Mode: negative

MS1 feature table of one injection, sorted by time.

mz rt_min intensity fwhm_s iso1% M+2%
689.537 16.85 2.2e1 6 - -
797.581 16.86 3.9e1 5 - -
485.285 16.86 3.6e1 4 - -
492.110 16.86 2.4e1 9 - -
933.691 16.87 6.6e1 4 - -
795.606 16.87 6.6e1 5 - -
807.619 16.87 3.6e1 9 - -
941.667 16.87 3.6e1 6 - -
395.261 16.87 3.1e1 6 - -
696.531 16.87 3.0e1 6 - -
809.624 16.87 2.5e1 11 - -
137.890 16.87 1.9e1 3 - -
966.687 16.87 1.7e1 4 - -
920.664 16.88 5.3e1 5 - -
686.497 16.88 4.3e1 4 - -
1008.733 16.88 4.3e1 3 - -
979.718 16.88 3.4e1 4 - -
906.658 16.88 3.4e1 12 - -
339.206 16.88 2.1e1 4 - -
172.831 16.88 1.7e1 5 - -
585.398 16.89 6.5e1 6 - -
938.682 16.89 3.8e1 4 - -
759.613 16.89 2.9e1 7 - -
810.599 16.89 1.7e1 7 - -
574.438 16.90 5.9e1 4 - -
846.626 16.90 5.0e1 5 - -
768.637 16.90 4.1e1 5 - -
952.664 16.90 2.9e1 5 - -
689.506 16.90 2.9e1 5 - -
960.687 16.90 2.5e1 6 - -
519.365 16.90 1.8e1 4 - -
803.572 16.90 5.0e1 11 - -
468.327 16.90 3.2e1 7 - -
525.428 16.90 1.8e1 4 - -
861.616 16.91 5.2e1 4 55 -
1037.738 16.91 4.9e1 19 - -
928.689 16.91 4.4e1 8 - -
1019.696 16.91 2.8e1 6 - -
325.187 16.91 2.7e1 5 - -
170.833 16.91 2.0e1 4 - -
989.674 16.92 3.4e1 4 - -
483.342 16.92 3.3e1 8 - -
695.517 16.92 3.3e1 6 - -
833.622 16.93 3.9e1 6 - -
1135.816 16.93 2.4e1 5 - -
339.197 16.93 2.3e1 5 - -
905.685 16.94 5.3e1 2 - -
533.461 16.94 4.4e1 5 - -
876.670 16.94 3.3e1 3 - -
992.696 16.94 2.9e1 4 - -
798.589 16.94 2.2e1 7 - -
995.729 16.95 6.0e1 4 - -
795.592 16.95 4.4e1 5 - -
349.243 16.95 4.4e1 3 - -
693.534 16.95 3.5e1 5 - -
830.618 16.95 3.1e1 6 - -
763.590 16.95 2.8e1 6 - -
940.660 16.95 2.5e1 5 - -
962.670 16.95 2.5e1 6 - -
990.681 16.95 1.9e1 4 - -
132.901 16.95 1.8e1 4 - -
765.607 16.95 3.8e1 9 - -
953.655 16.95 3.2e1 4 - -
1051.741 16.95 2.5e1 5 - -
800.604 16.95 1.9e1 6 - -
172.836 16.95 1.6e1 3 - -
409.276 16.95 1.4e1 5 - -
805.619 16.96 4.3e1 7 - -
1049.736 16.96 3.5e1 7 - -
963.663 16.96 3.2e1 5 - -
973.648 16.96 2.7e1 4 - -
686.511 16.97 3.9e1 6 - -
489.392 16.97 1.6e1 4 - -
614.444 16.97 1.5e1 4 - -
795.602 16.98 5.6e1 4 - -
934.660 16.98 4.5e1 4 - -
118.900 16.98 2.3e1 6 - -
791.586 16.99 3.3e1 7 - -
479.327 17.00 6.1e1 6 - -
571.375 17.00 5.9e1 6 - -
991.693 17.00 5.2e1 14 - -
831.598 17.01 6.1e1 5 - -
789.557 17.01 4.4e1 3 - -
804.589 17.01 2.2e1 4 - -
963.702 17.01 2.1e1 3 - -
199.855 17.01 1.7e1 5 - -
979.701 17.01 4.1e1 4 - -
642.480 17.01 2.6e1 4 - -
199.806 17.02 6.1e1 8 - -
735.553 17.02 5.0e1 5 - -
1009.731 17.02 3.3e1 4 - -
833.635 17.02 2.8e1 4 - -
1043.740 17.02 1.7e1 4 - -
686.495 17.03 4.4e1 7 - -
948.657 17.03 4.1e1 5 - -
656.519 17.03 3.6e1 7 - -
939.665 17.04 5.6e1 15 - -
938.657 17.04 5.0e1 4 - -
911.662 17.04 4.4e1 6 - -
574.429 17.04 4.3e1 8 - -
628.457 17.04 3.2e1 7 - -
721.521 17.04 2.6e1 4 - -
879.659 17.04 2.2e1 4 - -
953.677 17.05 4.9e1 4 - -
805.592 17.05 4.8e1 3 - -
909.669 17.05 4.2e1 5 - -
978.704 17.05 4.0e1 7 - -
673.507 17.05 3.4e1 9 - -
264.170 17.05 2.1e1 4 - -
883.660 17.06 5.8e1 12 - -
1023.727 17.06 5.6e1 7 - -
801.585 17.06 4.7e1 6 - -
957.686 17.06 4.6e1 7 - -
809.607 17.06 3.4e1 4 - -
1015.598 17.06 2.9e1 8 - -
170.832 17.06 2.7e1 4 - -
830.606 17.06 2.6e1 7 - -
771.588 17.06 2.4e1 8 - -
980.717 17.06 2.1e1 9 - -
795.589 17.06 5.9e1 4 64 -
714.501 17.06 4.6e1 5 - -
793.598 17.06 3.6e1 12 - -
172.835 17.06 2.7e1 6 - -
959.674 17.07 5.1e1 4 - -
977.684 17.07 3.7e1 8 - -
642.444 17.07 2.6e1 8 - -
783.638 17.07 2.6e1 4 - -
325.186 17.07 2.3e1 6 - -
137.891 17.07 2.2e1 7 - -
861.629 17.08 4.6e1 5 - -
1038.721 17.08 2.5e1 7 - -
1079.760 17.08 2.1e1 5 - -
613.431 17.09 3.7e1 9 - -
738.569 17.09 2.2e1 6 - -
906.689 17.10 3.3e1 9 - -
876.669 17.10 3.2e1 4 - -
963.670 17.10 2.9e1 6 - -
844.603 17.10 2.4e1 4 - -
951.678 17.11 3.4e1 5 - -
841.603 17.11 2.8e1 8 - -
877.650 17.11 2.7e1 6 - -
726.529 17.11 2.6e1 7 - -
773.587 17.12 5.5e1 5 - -
977.705 17.12 4.1e1 5 - -
574.446 17.12 3.1e1 4 - -
956.672 17.12 2.5e1 4 - -
665.544 17.12 1.9e1 5 - -
788.530 17.12 6.2e1 4 - -
735.555 17.12 5.8e1 4 - -
797.598 17.12 4.1e1 9 - -
101.931 17.12 4.1e1 17 - -
961.679 17.12 3.4e1 5 - -
649.241 17.12 2.8e1 4 - -
893.644 17.12 2.7e1 5 - -
721.498 17.12 2.6e1 4 - -
881.658 17.12 2.1e1 6 - -
339.200 17.12 1.7e1 6 - -
496.338 17.13 5.7e1 9 - -
113.926 17.13 4.6e1 29 - -
731.522 17.13 3.1e1 4 - -
925.242 17.13 2.7e1 8 - -
681.511 17.14 6.5e1 10 - -
765.599 17.14 4.2e1 7 67 -
793.605 17.14 4.1e1 2 - -
815.605 17.14 3.8e1 8 - -
144.921 17.14 3.6e1 3 - -
395.263 17.14 3.5e1 5 - -
485.294 17.15 5.7e1 4 - -
1023.728 17.15 5.0e1 3 - -
775.585 17.15 5.0e1 5 - -
979.718 17.15 4.0e1 6 - -
907.658 17.15 3.5e1 4 - -
293.176 17.15 2.5e1 5 - -
978.710 17.15 2.5e1 4 - -
201.800 17.15 2.0e1 4 - -
735.569 17.16 5.8e1 5 - -
1180.855 17.16 5.2e1 4 - -
790.603 17.16 2.3e1 6 - -
924.665 17.17 4.0e1 2 - -
1020.683 17.17 2.6e1 4 - -
805.595 17.17 5.1e1 4 - -
776.603 17.17 4.3e1 6 - -
497.352 17.17 3.6e1 4 - -
725.546 17.18 6.6e1 8 - -
944.686 17.18 6.6e1 22 - -
898.679 17.18 4.9e1 5 - -
144.924 17.18 4.8e1 34 - -
938.669 17.18 4.8e1 8 - -
975.679 17.18 3.2e1 6 62 -
843.614 17.18 3.2e1 3 - -
979.695 17.18 3.1e1 5 - -
438.341 17.19 4.8e1 7 - -
774.597 17.19 4.7e1 6 - -
1049.753 17.19 4.5e1 6 - -
909.642 17.19 3.9e1 6 - -
948.676 17.19 3.3e1 4 - -
960.687 17.19 3.0e1 4 - -
954.637 17.19 2.7e1 6 - -
972.682 17.19 2.6e1 3 - -
579.460 17.19 1.9e1 7 - -
